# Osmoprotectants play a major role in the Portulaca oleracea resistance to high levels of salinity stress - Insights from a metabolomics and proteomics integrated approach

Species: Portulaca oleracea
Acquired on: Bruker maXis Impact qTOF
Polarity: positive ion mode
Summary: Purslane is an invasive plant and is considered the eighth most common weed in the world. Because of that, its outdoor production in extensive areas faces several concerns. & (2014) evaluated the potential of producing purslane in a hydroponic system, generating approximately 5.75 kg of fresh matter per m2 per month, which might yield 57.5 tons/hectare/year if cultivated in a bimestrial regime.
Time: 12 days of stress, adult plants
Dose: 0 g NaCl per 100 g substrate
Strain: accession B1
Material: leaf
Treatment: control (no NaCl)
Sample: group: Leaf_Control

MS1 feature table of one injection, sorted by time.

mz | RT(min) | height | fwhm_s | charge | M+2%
344.229 | 11.86 | 1.1e3 | 88 | - | -
722.518 | 11.86 | 7.9e2 | 14 | - | -
983.707 | 11.87 | 8.1e2 | 9 | - | -
523.866 | 11.88 | 9.5e2 | 19 | - | -
397.384 | 11.88 | 9.1e2 | 9 | - | -
360.325 | 11.88 | 7.7e2 | 4 | - | -
353.267 | 11.90 | 1.1e3 | 7 | - | -
809.581 | 11.90 | 1.0e3 | 7 | - | -
867.622 | 11.90 | 9.1e2 | 8 | - | -
468.390 | 11.90 | 7.6e2 | 6 | - | -
758.553 | 11.91 | 8.5e2 | 7 | - | -
780.559 | 11.91 | 8.0e2 | 9 | - | -
1100.292 | 11.92 | 7.6e2 | 3 | - | -
720.193 | 11.95 | 1.1e3 | 52 | - | -
777.899 | 11.95 | 9.1e2 | 26 | - | -
378.902 | 11.95 | 8.9e2 | 4 | - | -
1042.251 | 11.96 | 7.6e2 | 9 | - | -
315.157 | 11.97 | 8.2e2 | 14 | - | -
758.223 | 11.98 | 8.5e2 | 6 | - | -
739.539 | 12.00 | 1.1e3 | 8 | - | -
306.895 | 12.00 | 9.5e2 | 15 | - | -
706.651 | 12.00 | 9.2e2 | 23 | - | -
752.041 | 12.00 | 7.6e2 | 21 | - | -
486.308 | 12.00 | 1.1e3 | 51 | - | -
681.495 | 12.01 | 9.0e2 | 11 | - | -
719.858 | 12.02 | 1.1e3 | 20 | - | -
661.817 | 12.04 | 1.1e3 | 8 | - | -
324.153 | 12.04 | 1.1e3 | 86 | - | -
468.389 | 12.04 | 9.6e2 | 4 | - | -
378.901 | 12.04 | 8.9e2 | 9 | - | -
874.971 | 12.04 | 8.0e2 | 4 | 3 | -
875.587 | 12.05 | 1.0e3 | 17 | - | -
397.273 | 12.05 | 8.1e2 | 11 | - | -
870.568 | 12.05 | 1.3e3 | 19 | - | -
664.467 | 12.05 | 9.4e2 | 15 | - | -
367.115 | 12.05 | 8.5e2 | 11 | - | -
780.560 | 12.06 | 9.5e2 | 4 | - | -
1012.722 | 12.06 | 8.8e2 | 6 | - | -
816.929 | 12.06 | 8.6e2 | 6 | 3 | -
526.434 | 12.07 | 8.4e2 | 9 | - | -
758.225 | 12.07 | 8.3e2 | 7 | 3 | -
777.899 | 12.07 | 7.6e2 | 4 | - | -
926.167 | 12.09 | 1.0e3 | 30 | - | -
855.626 | 12.09 | 9.9e2 | 3 | - | -
910.536 | 12.10 | 9.8e2 | 18 | - | -
896.645 | 12.10 | 9.8e2 | 21 | - | -
797.916 | 12.10 | 9.1e2 | 10 | - | -
868.124 | 12.10 | 8.6e2 | 6 | - | -
874.973 | 12.11 | 8.2e2 | 5 | - | -
893.557 | 12.12 | 1.7e3 | 13 | 1 | -
433.333 | 12.13 | 1.0e3 | 15 | - | -
1012.728 | 12.14 | 7.7e2 | 11 | - | -
739.205 | 12.15 | 9.8e2 | 14 | - | -
662.151 | 12.15 | 8.0e2 | 7 | - | -
771.607 | 12.15 | 9.3e2 | 10 | - | -
728.585 | 12.15 | 7.8e2 | 14 | - | -
339.346 | 12.16 | 1.2e3 | 26 | - | -
438.381 | 12.16 | 9.3e2 | 7 | - | -
809.581 | 12.17 | 9.4e2 | 13 | - | -
299.260 | 12.17 | 8.1e2 | 13 | - | -
299.162 | 12.18 | 8.2e2 | 4 | - | -
909.532 | 12.19 | 1.2e3 | 14 | - | -
749.625 | 12.19 | 1.2e3 | 23 | - | -
430.915 | 12.19 | 9.4e2 | 13 | - | -
722.518 | 12.19 | 9.3e2 | 9 | - | -
781.062 | 12.20 | 8.0e2 | 13 | - | -
984.208 | 12.21 | 1.2e3 | 13 | - | -
397.384 | 12.21 | 9.8e2 | 9 | - | -
388.256 | 12.21 | 9.4e2 | 16 | - | -
810.082 | 12.21 | 8.3e2 | 5 | - | -
788.587 | 12.23 | 1.6e3 | 16 | - | -
505.856 | 12.23 | 1.2e3 | 43 | - | -
783.650 | 12.23 | 1.0e3 | 14 | - | -
766.646 | 12.23 | 8.5e2 | 5 | - | -
642.803 | 12.24 | 9.0e2 | 6 | - | -
308.195 | 12.24 | 8.5e2 | 19 | - | -
739.540 | 12.25 | 1.0e3 | 26 | - | -
406.330 | 12.25 | 8.1e2 | 8 | - | -
894.321 | 12.25 | 7.8e2 | 8 | - | -
797.582 | 12.25 | 1.1e3 | 14 | - | -
750.630 | 12.25 | 9.7e2 | 11 | - | -
839.104 | 12.27 | 9.4e2 | 18 | - | -
739.875 | 12.27 | 8.4e2 | 8 | - | -
496.422 | 12.28 | 9.0e2 | 3 | - | -
780.558 | 12.28 | 8.7e2 | 15 | - | -
306.853 | 12.30 | 8.1e2 | 3 | - | -
522.600 | 12.30 | 7.9e2 | 6 | - | -
954.688 | 12.30 | 7.8e2 | 26 | - | -
809.582 | 12.30 | 7.9e2 | 3 | - | -
782.647 | 12.31 | 1.3e3 | 18 | - | -
430.915 | 12.31 | 9.0e2 | 9 | - | -
700.845 | 12.31 | 8.8e2 | 27 | - | -
315.159 | 12.31 | 8.2e2 | 5 | - | -
816.929 | 12.31 | 7.6e2 | 14 | - | -
378.902 | 12.32 | 9.7e2 | 8 | - | -
297.243 | 12.33 | 8.6e2 | 17 | - | -
1013.773 | 12.34 | 8.6e2 | 11 | - | -
751.538 | 12.35 | 1.1e3 | 10 | 2 | -
424.898 | 12.35 | 9.8e2 | 34 | - | -
473.829 | 12.35 | 8.0e2 | 6 | - | -
306.895 | 12.35 | 9.8e2 | 5 | - | -
549.409 | 12.35 | 9.2e2 | 32 | - | -
492.841 | 12.35 | 7.7e2 | 6 | - | -
868.125 | 12.36 | 8.6e2 | 10 | - | -
777.900 | 12.37 | 8.8e2 | 10 | - | -
681.496 | 12.37 | 8.8e2 | 15 | - | -
468.391 | 12.38 | 9.2e2 | 16 | - | -
550.631 | 12.38 | 7.8e2 | 3 | - | -
642.469 | 12.39 | 1.1e3 | 4 | - | -
507.516 | 12.39 | 1.0e3 | 7 | - | -
660.631 | 12.39 | 9.2e2 | 4 | - | -
720.192 | 12.39 | 8.6e2 | 21 | 3 | -
433.333 | 12.40 | 8.0e2 | 12 | - | -
816.930 | 12.41 | 8.2e2 | 8 | - | -
424.365 | 12.42 | 7.8e2 | 5 | - | -
897.650 | 12.43 | 8.4e2 | 6 | - | -
308.195 | 12.44 | 9.2e2 | 11 | - | -
874.635 | 12.45 | 8.0e2 | 3 | - | -
360.325 | 12.45 | 7.6e2 | 13 | - | -
388.256 | 12.46 | 9.1e2 | 15 | - | -
722.517 | 12.46 | 8.0e2 | 5 | - | -
700.510 | 12.47 | 8.0e2 | 5 | - | -
681.495 | 12.49 | 8.9e2 | 7 | - | -
354.287 | 12.49 | 8.7e2 | 6 | - | -
306.895 | 12.49 | 8.6e2 | 5 | - | -
1070.769 | 12.49 | 1.1e3 | 3 | - | -
926.165 | 12.49 | 9.5e2 | 9 | - | -
809.581 | 12.50 | 9.8e2 | 13 | - | -
438.380 | 12.50 | 9.8e2 | 27 | - | -
855.957 | 12.50 | 9.7e2 | 5 | - | -
313.275 | 12.50 | 7.8e2 | 9 | - | -
495.834 | 12.51 | 1.1e3 | 20 | - | -
866.640 | 12.51 | 1.1e3 | 10 | - | -
496.423 | 12.51 | 9.4e2 | 4 | - | -
777.900 | 12.51 | 9.2e2 | 13 | 3 | -
509.852 | 12.51 | 9.0e2 | 8 | - | -
1521.977 | 12.52 | 9.6e2 | 37 | - | -
850.619 | 12.53 | 1.1e3 | 13 | 1 | -
816.593 | 12.53 | 8.1e2 | 17 | - | -
522.599 | 12.53 | 8.0e2 | 9 | - | -
797.583 | 12.54 | 1.1e3 | 24 | - | -
523.866 | 12.54 | 1.0e3 | 38 | - | -
661.817 | 12.54 | 8.4e2 | 7 | - | -
430.910 | 12.54 | 7.9e2 | 4 | - | -
780.558 | 12.55 | 8.3e2 | 14 | - | -
397.273 | 12.55 | 7.6e2 | 10 | - | -
715.581 | 12.56 | 7.7e2 | 10 | - | -
855.625 | 12.57 | 8.9e2 | 25 | - | -
955.186 | 12.57 | 8.8e2 | 14 | - | -
367.115 | 12.57 | 8.6e2 | 11 | - | -
681.834 | 12.57 | 7.7e2 | 5 | - | -
491.840 | 12.58 | 1.3e3 | 50 | - | -
867.625 | 12.58 | 1.2e3 | 26 | 2 | -
984.209 | 12.58 | 7.7e2 | 11 | - | -
758.224 | 12.58 | 7.6e2 | 11 | - | -
997.802 | 12.59 | 1.2e3 | 55 | - | -
925.665 | 12.59 | 9.7e2 | 76 | - | -
432.282 | 12.59 | 8.3e2 | 5 | - | -
344.230 | 12.61 | 1.1e3 | 15 | - | -
664.468 | 12.61 | 1.0e3 | 26 | - | -
315.158 | 12.61 | 8.2e2 | 3 | - | -
424.898 | 12.61 | 8.0e2 | 5 | - | -
353.269 | 12.62 | 1.0e3 | 5 | - | -
839.102 | 12.62 | 9.9e2 | 15 | - | -
874.972 | 12.63 | 9.0e2 | 2 | - | -
739.540 | 12.63 | 8.6e2 | 7 | - | -
865.694 | 12.64 | 1.2e3 | 5 | 1 | -
468.392 | 12.64 | 8.6e2 | 9 | - | -
719.858 | 12.64 | 9.6e2 | 23 | - | -
431.243 | 12.64 | 7.8e2 | 12 | - | -
781.061 | 12.64 | 7.7e2 | 6 | - | -
1013.775 | 12.65 | 9.7e2 | 39 | - | -
388.256 | 12.66 | 8.4e2 | 3 | - | -
727.580 | 12.67 | 7.8e2 | 5 | - | -
505.854 | 12.68 | 9.4e2 | 11 | - | -
290.183 | 12.69 | 1.1e3 | 6 | - | -
836.612 | 12.69 | 1.0e3 | 13 | - | -
809.581 | 12.69 | 1.0e3 | 31 | - | -
933.012 | 12.69 | 7.7e2 | 12 | - | -
378.901 | 12.70 | 9.0e2 | 5 | - | -
797.248 | 12.70 | 8.0e2 | 3 | - | -
1013.229 | 12.70 | 7.6e2 | 15 | - | -
461.364 | 12.71 | 1.1e3 | 50 | - | -
816.930 | 12.71 | 1.0e3 | 3 | - | -
486.310 | 12.71 | 1.0e3 | 4 | - | -
838.602 | 12.71 | 8.8e2 | 3 | - | -
739.205 | 12.72 | 8.0e2 | 19 | - | -
571.390 | 12.72 | 7.7e2 | 5 | - | -
777.900 | 12.73 | 9.2e2 | 5 | - | -
715.584 | 12.74 | 9.4e2 | 7 | - | -
874.973 | 12.74 | 9.0e2 | 6 | - | -
700.511 | 12.74 | 8.7e2 | 11 | - | -
583.466 | 12.74 | 8.0e2 | 22 | - | -
867.623 | 12.76 | 1.3e3 | 10 | - | -
509.851 | 12.76 | 8.4e2 | 7 | - | -
495.834 | 12.76 | 7.8e2 | 4 | - | -
367.113 | 12.77 | 7.8e2 | 4 | - | -
308.194 | 12.77 | 7.8e2 | 7 | - | -
855.958 | 12.78 | 1.0e3 | 12 | - | -
816.927 | 12.79 | 9.7e2 | 8 | - | -
